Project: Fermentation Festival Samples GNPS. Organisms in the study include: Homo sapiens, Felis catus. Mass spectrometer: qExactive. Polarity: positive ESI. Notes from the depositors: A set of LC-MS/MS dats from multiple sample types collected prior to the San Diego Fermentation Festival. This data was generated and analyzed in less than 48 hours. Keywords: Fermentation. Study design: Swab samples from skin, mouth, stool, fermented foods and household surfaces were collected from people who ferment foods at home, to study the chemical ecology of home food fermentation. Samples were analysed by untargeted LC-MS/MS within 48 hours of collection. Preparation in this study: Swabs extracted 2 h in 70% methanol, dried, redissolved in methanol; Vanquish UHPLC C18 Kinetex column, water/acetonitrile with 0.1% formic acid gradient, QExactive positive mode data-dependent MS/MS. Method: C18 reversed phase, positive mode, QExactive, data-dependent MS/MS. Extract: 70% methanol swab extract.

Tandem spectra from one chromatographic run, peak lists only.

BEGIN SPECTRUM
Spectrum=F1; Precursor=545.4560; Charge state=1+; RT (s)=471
MZ,Relative
191.1792,100
163.1479,65
119.0857,49
109.1012,36
121.1015,34
107.0858,33
135.1166,32
147.1167,32
175.1477,31
123.1167,31
149.1323,30
203.1790,30
177.1636,25
161.1319,25
105.0700,24
159.1166,22
133.1010,20
201.1633,19
217.1950,15
187.1485,15
173.1322,15
231.2097,9
189.1636,9
145.1009,8
137.1322,7
269.2261,7
205.1942,6
229.1956,5
END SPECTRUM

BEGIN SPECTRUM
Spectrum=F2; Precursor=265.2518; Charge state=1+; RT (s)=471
MZ,Relative
265.2519,100
135.1166,71
121.1014,66
247.2412,60
109.1015,41
149.1322,38
111.1169,25
107.0856,25
163.1480,21
123.1172,12
177.1646,9
125.1324,8
111.0798,6
191.1794,6
137.1324,5
END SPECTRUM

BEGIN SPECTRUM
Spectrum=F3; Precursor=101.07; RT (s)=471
MZ,Relative
101.0712,100
101.0792,41
101.0611,16
101.1079,3
101.1149,2
END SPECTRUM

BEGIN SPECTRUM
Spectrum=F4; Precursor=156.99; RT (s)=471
MZ,Relative
115.9642,100
133.9745,19
116.9720,4
111.0805,2
139.0759,1
139.1120,1
END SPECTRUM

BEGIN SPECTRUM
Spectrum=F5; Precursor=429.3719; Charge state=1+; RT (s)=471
MZ,Relative
429.3721,100
411.3617,34
393.3517,22
109.1016,12
159.1163,9
157.1009,9
175.1112,8
253.1941,8
147.1167,8
135.1169,7
123.1170,7
229.1581,7
121.1013,6
161.1322,6
271.2045,5
173.1322,5
163.1477,5
107.0860,5
111.1171,5
145.1009,5
211.1476,5
105.0701,5
171.1170,5
133.1009,4
213.1635,4
149.1327,4
257.1891,4
187.1479,4
END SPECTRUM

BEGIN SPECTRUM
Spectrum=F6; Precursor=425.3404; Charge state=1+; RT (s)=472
MZ,Relative
425.3398,100
171.0804,17
109.1013,15
123.1168,10
121.0647,9
407.3265,8
121.1012,7
163.1480,7
135.1167,7
173.0966,7
267.1744,6
149.1328,6
159.0807,6
107.0859,6
189.1632,5
137.1321,5
177.1632,5
133.1007,4
191.1788,4
111.1169,4
225.1266,4
147.1166,4
213.1270,4
105.0699,4
161.1324,3
211.1109,3
175.1477,2
217.1943,2
END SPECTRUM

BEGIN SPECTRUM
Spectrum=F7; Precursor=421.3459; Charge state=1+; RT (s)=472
MZ,Relative
217.1584,100
173.1322,26
175.1479,12
191.1790,8
121.1012,8
421.3456,7
159.1167,6
199.1479,6
109.1013,5
133.1009,5
107.0856,4
119.0857,4
403.3337,4
231.1739,4
243.1750,4
135.1167,4
217.1936,3
203.1790,3
147.1168,3
161.1320,3
123.1168,3
189.1633,3
177.1638,2
215.1791,2
187.1481,2
149.0957,2
161.0958,2
175.1117,2
END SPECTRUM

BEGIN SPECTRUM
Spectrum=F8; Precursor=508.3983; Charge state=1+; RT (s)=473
MZ,Relative
189.0907,100
161.0959,65
207.1018,16
143.0852,7
467.3482,4
133.1015,2
179.1063,2
179.8772,2
END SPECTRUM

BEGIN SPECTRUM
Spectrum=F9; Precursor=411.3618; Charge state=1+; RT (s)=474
MZ,Relative
411.3619,100
393.3513,51
159.1165,32
109.1013,27
157.1012,26
175.1115,24
147.1167,21
145.1011,17
135.1167,16
253.1941,15
149.1324,14
173.1323,14
123.1170,14
161.1327,13
131.0856,12
133.1013,12
121.1014,10
111.1170,6
171.1172,6
211.1477,6
225.1636,6
239.1794,6
105.0700,6
107.0858,6
119.0855,6
187.1488,5
143.0856,5
185.1322,5
END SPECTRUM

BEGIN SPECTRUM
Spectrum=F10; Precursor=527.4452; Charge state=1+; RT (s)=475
MZ,Relative
191.1791,100
163.1479,97
109.1013,74
149.1322,60
175.1480,57
135.1167,50
123.1169,50
121.1012,49
217.1945,45
161.1322,43
203.1791,40
177.1635,38
107.0858,37
527.4456,35
147.1166,34
133.1009,32
119.0856,30
189.1636,29
201.1635,27
231.2104,26
137.1322,24
159.1167,24
105.0700,22
187.1478,21
173.1321,17
145.1008,16
205.1950,14
257.2256,12
END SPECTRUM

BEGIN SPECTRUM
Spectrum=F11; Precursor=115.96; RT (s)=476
MZ,Relative
116.1434,100
116.1072,51
115.9641,33
116.0708,21
END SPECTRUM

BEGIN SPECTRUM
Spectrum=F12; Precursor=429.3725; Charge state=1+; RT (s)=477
MZ,Relative
127.0753,100
411.3613,84
393.3510,67
429.3715,38
128.0787,31
157.1010,25
109.1014,25
159.1169,24
109.0649,23
133.1011,20
135.1168,18
161.1322,18
253.1949,17
107.0859,17
123.1168,16
147.1165,16
111.1169,15
175.1117,14
145.1008,14
121.1014,14
229.1583,14
271.2060,13
239.1791,12
211.1479,12
199.1470,12
149.1320,11
189.1277,11
197.1316,11
END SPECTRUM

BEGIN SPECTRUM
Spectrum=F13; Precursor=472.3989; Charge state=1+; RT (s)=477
MZ,Relative
125.0597,100
143.0701,68
109.1014,14
123.1168,9
115.0755,9
111.1170,8
137.1323,5
295.2986,5
125.1326,4
447.3471,3
113.0603,3
277.2882,2
END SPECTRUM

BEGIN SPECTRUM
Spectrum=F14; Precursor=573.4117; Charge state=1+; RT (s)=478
MZ,Relative
317.1718,100
573.4096,10
289.1404,2
END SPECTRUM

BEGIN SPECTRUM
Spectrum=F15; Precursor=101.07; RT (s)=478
MZ,Relative
101.0713,100
101.0793,30
101.1073,2
101.1150,2
END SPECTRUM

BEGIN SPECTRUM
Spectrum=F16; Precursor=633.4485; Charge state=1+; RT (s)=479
MZ,Relative
633.4456,100
211.0937,39
445.3430,14
321.2402,4
209.0781,1
615.4200,1
349.1996,1
423.3625,1
349.1616,1
237.1087,1
486.2847,1
221.1161,1
282.2703,1
195.0992,1
559.1343,1
463.3556,1
400.4721,1
392.8093,1
113.1094,1
END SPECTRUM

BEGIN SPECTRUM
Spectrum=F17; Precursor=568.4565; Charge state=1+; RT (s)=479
MZ,Relative
195.1012,100
167.1065,58
183.1015,35
151.1118,28
277.1803,27
153.0907,25
125.0961,22
149.0957,21
139.0752,16
133.1010,15
165.0906,9
213.1113,8
259.1681,8
119.0854,8
177.0902,7
295.1902,6
123.0804,6
109.0647,6
109.1013,5
209.1160,5
151.0753,5
139.1115,5
125.0593,5
135.1160,4
135.0808,4
206.8447,4
105.0697,4
127.0759,4
END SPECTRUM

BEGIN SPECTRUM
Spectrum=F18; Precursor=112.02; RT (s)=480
MZ,Relative
100.9570,100
104.9518,25
END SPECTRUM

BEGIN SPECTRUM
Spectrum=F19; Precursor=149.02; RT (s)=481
MZ,Relative
149.0232,100
105.0337,30
121.0285,15
121.1011,3
131.0494,1
111.0439,1
107.0860,1
142.9327,1
END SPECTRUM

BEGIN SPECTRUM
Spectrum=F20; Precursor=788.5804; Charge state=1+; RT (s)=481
MZ,Relative
115.0867,100
351.3000,21
333.2893,12
459.2881,12
223.0743,8
184.0731,6
477.2986,5
476.3144,4
458.3044,4
305.2945,3
254.2473,3
141.0656,3
369.3106,3
249.0537,3
240.1005,3
237.2208,2
126.0219,2
309.2889,2
222.0906,1
206.0479,1
113.0711,1
END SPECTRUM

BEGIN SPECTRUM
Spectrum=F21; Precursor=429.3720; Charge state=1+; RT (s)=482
MZ,Relative
411.3616,100
175.1117,48
393.3512,41
109.1014,40
159.1167,36
107.0859,31
135.1166,31
123.1168,29
147.1166,28
157.1011,28
429.3718,28
145.1007,27
121.1012,26
133.1013,26
229.1586,26
357.3153,25
149.1326,25
253.1939,25
271.2052,24
189.1275,23
353.3209,23
217.1587,22
199.1481,22
111.1169,21
119.0858,20
171.1166,20
185.1324,20
213.1629,19
END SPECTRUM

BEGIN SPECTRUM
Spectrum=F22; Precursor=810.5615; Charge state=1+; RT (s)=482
MZ,Relative
685.5479,100
373.2818,98
148.0036,15
391.2922,13
480.2863,5
658.5367,4
137.0684,4
792.5510,3
481.2694,2
793.5360,2
115.0868,2
588.4992,2
810.5732,1
346.2712,1
244.0722,1
498.2940,1
END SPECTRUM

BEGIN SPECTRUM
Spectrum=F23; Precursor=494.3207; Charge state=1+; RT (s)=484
MZ,Relative
365.1669,100
309.1043,91
253.0419,40
421.2295,5
383.1781,2
327.1147,2
147.1168,1
END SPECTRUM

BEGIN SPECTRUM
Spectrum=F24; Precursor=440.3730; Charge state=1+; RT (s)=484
MZ,Relative
139.0751,100
121.0649,71
109.0648,23
109.1014,13
111.0808,12
123.1167,11
137.1329,5
342.9498,3
378.7735,3
102.9924,3
314.7495,3
351.3614,3
189.1856,3
294.8643,3
151.1482,2
118.8940,2
109.0943,2
END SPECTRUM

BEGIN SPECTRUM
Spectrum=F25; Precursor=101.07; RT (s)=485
MZ,Relative
101.0712,100
101.0792,29
101.1078,3
END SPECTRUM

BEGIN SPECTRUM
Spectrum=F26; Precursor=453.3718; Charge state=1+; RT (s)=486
MZ,Relative
137.1322,100
393.3506,52
123.1168,39
109.1013,39
203.1791,34
243.2101,33
215.1791,28
213.1633,28
201.1635,21
175.1478,20
255.2100,18
241.1945,18
149.1322,17
187.1478,16
121.1011,14
173.1322,14
269.2258,13
189.1635,13
179.1791,13
135.1167,12
199.1478,12
107.0857,11
191.1790,9
147.1164,9
119.0855,8
159.1167,7
171.1161,7
133.1009,7
END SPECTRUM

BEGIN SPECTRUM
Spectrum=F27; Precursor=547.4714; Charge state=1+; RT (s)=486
MZ,Relative
163.1478,100
109.1014,72
149.1324,52
191.1787,50
123.1167,41
135.1167,32
121.1011,32
177.1633,28
107.0856,27
262.1494,23
137.1323,23
231.2106,23
175.1474,21
161.1321,20
159.1169,12
119.0856,12
205.1951,12
217.1941,12
291.1930,11
201.1632,10
145.1009,10
189.1633,9
133.1011,9
193.1952,9
105.0702,8
261.1454,8
173.1317,8
203.1772,7
END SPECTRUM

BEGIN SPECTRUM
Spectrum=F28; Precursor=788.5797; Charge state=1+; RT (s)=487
MZ,Relative
115.0867,100
351.2998,25
184.0730,15
333.2890,14
459.2876,12
223.0744,9
476.3116,5
477.2974,4
305.2943,4
458.3034,4
237.2203,4
141.0659,3
788.5751,3
249.0532,3
254.2469,3
240.1004,3
369.3101,3
126.0218,2
309.2892,2
206.0484,1
END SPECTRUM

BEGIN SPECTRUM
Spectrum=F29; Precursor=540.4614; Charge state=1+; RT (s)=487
MZ,Relative
151.0751,100
163.1115,36
109.0650,29
145.1010,20
119.0857,11
139.0751,10
499.2733,9
181.1223,8
121.1011,8
221.1535,8
179.1424,6
161.1323,6
203.1426,5
111.0441,5
193.0856,5
135.1167,5
105.0702,4
137.0958,4
175.0749,4
133.1013,4
155.1064,4
109.1013,4
107.0859,2
211.0966,2
127.0752,2
113.0962,2
185.1320,2
123.0803,1
END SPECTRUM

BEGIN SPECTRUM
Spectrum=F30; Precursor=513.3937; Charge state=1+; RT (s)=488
MZ,Relative
203.1791,100
189.1636,44
191.1789,40
513.3910,15
109.1013,7
133.1012,6
119.0855,6
201.1639,5
453.3713,5
121.1013,5
107.0862,4
147.1172,4
231.2119,4
217.1964,4
263.1982,3
252.3016,3
323.0181,3
133.0917,3
157.0445,3
END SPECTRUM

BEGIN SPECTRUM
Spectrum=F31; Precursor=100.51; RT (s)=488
MZ,Relative
100.0760,100
100.1124,7
100.9572,2
END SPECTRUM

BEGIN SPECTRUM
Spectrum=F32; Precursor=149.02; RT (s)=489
MZ,Relative
149.0232,100
105.0337,33
121.0284,16
121.1013,2
107.0858,2
121.9664,1
111.0442,1
131.0492,1
END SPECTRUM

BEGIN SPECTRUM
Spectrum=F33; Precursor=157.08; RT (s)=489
MZ,Relative
115.9642,100
157.0837,20
133.9745,18
116.9718,4
139.1116,1
END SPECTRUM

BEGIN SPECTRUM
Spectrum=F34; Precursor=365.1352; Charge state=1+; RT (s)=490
MZ,Relative
365.1397,100
203.0520,19
191.1788,12
253.0431,9
109.1014,9
141.9826,8
118.9673,7
243.1005,7
121.1014,6
253.1934,6
127.9701,6
154.9312,5
220.1938,5
238.7537,5
END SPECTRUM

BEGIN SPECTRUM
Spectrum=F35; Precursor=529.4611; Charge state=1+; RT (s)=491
MZ,Relative
163.1478,100
109.1014,60
149.1325,57
123.1168,31
135.1166,31
121.1012,30
191.1794,27
177.1633,26
137.1321,26
175.1479,22
161.1320,21
147.1166,21
231.2106,21
107.0855,20
217.1944,16
133.1010,15
529.4596,9
119.0853,9
159.1158,8
189.1632,8
203.1795,7
145.0858,7
173.1319,7
111.1173,7
145.1009,6
187.1483,6
219.2111,5
259.2417,5
END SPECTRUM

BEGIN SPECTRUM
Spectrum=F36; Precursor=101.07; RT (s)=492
MZ,Relative
101.0713,100
101.0793,29
101.1076,5
101.0347,2
101.1153,2
END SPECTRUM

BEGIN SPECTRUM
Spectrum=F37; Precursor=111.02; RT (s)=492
MZ,Relative
102.9565,100
106.0152,52
END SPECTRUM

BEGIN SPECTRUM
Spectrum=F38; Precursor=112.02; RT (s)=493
MZ,Relative
100.9570,100
104.9520,51
END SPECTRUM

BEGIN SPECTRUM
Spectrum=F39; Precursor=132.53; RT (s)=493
MZ,Relative
117.9597,100
118.9677,20
115.9641,9
100.0142,8
101.0109,5
118.9601,4
100.9570,3
105.0697,3
116.9729,2
112.0184,2
END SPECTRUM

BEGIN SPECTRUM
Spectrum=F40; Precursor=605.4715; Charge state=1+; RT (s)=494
MZ,Relative
605.4731,100
227.2001,29
349.2353,29
559.5060,10
117.0908,5
532.2518,5
476.1865,4
149.0950,3
266.7334,2
205.9256,2
108.0344,2
173.0847,2
182.1923,2
END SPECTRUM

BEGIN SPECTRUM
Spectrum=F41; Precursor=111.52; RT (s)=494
MZ,Relative
100.9569,100
102.9567,46
END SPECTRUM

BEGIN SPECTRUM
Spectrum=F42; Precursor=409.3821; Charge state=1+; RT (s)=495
MZ,Relative
109.1014,100
409.3864,71
121.1012,69
149.1323,64
123.1169,61
137.1323,58
135.1167,55
107.0857,44
147.1166,43
163.1479,43
229.1949,38
177.1635,37
161.1322,37
175.1480,36
189.1634,34
119.0856,34
215.1792,32
191.1791,31
159.1166,31
133.1010,30
203.1794,30
217.1949,25
105.0702,25
173.1322,24
187.1476,21
257.2260,21
201.1634,20
271.2419,19
END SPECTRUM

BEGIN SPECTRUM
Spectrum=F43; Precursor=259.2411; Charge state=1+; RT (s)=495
MZ,Relative
259.2418,100
203.1792,60
109.1014,40
121.1014,35
149.1323,34
135.1169,31
107.0857,28
123.1167,23
189.1634,22
163.1478,21
137.1323,19
175.1477,19
177.1634,18
161.1320,17
147.1167,13
151.1480,10
217.1947,10
119.0856,9
133.1011,9
105.0703,9
235.8944,3
247.0520,2
END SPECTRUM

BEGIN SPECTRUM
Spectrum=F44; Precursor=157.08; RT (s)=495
MZ,Relative
115.9642,100
157.0837,43
133.9746,18
139.1115,2
116.9718,2
135.0061,1
END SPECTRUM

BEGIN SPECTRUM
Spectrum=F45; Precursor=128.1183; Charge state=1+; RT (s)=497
MZ,Relative
111.0918,100
128.1182,19
END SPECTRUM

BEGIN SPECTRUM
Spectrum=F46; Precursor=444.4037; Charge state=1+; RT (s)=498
MZ,Relative
203.1274,100
139.1114,34
185.1170,19
121.1013,16
111.0441,8
334.2709,5
101.0599,5
361.3319,5
349.9772,4
201.1436,4
END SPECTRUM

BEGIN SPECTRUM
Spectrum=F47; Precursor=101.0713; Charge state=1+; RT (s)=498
MZ,Relative
101.0713,100
101.0792,20
101.0348,14
101.1077,10
END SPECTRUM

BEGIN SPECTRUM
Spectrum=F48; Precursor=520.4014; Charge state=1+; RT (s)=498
MZ,Relative
163.0752,100
323.2938,84
105.0337,39
520.4031,6
227.1992,5
193.9514,3
321.9527,3
117.8557,3
END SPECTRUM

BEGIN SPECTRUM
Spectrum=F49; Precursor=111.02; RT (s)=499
MZ,Relative
102.9564,100
END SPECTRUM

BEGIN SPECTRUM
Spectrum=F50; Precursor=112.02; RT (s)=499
MZ,Relative
100.9571,100
104.9520,39
107.0127,35
END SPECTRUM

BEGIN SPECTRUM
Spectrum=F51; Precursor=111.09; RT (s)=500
MZ,Relative
111.0918,100
102.9564,2
END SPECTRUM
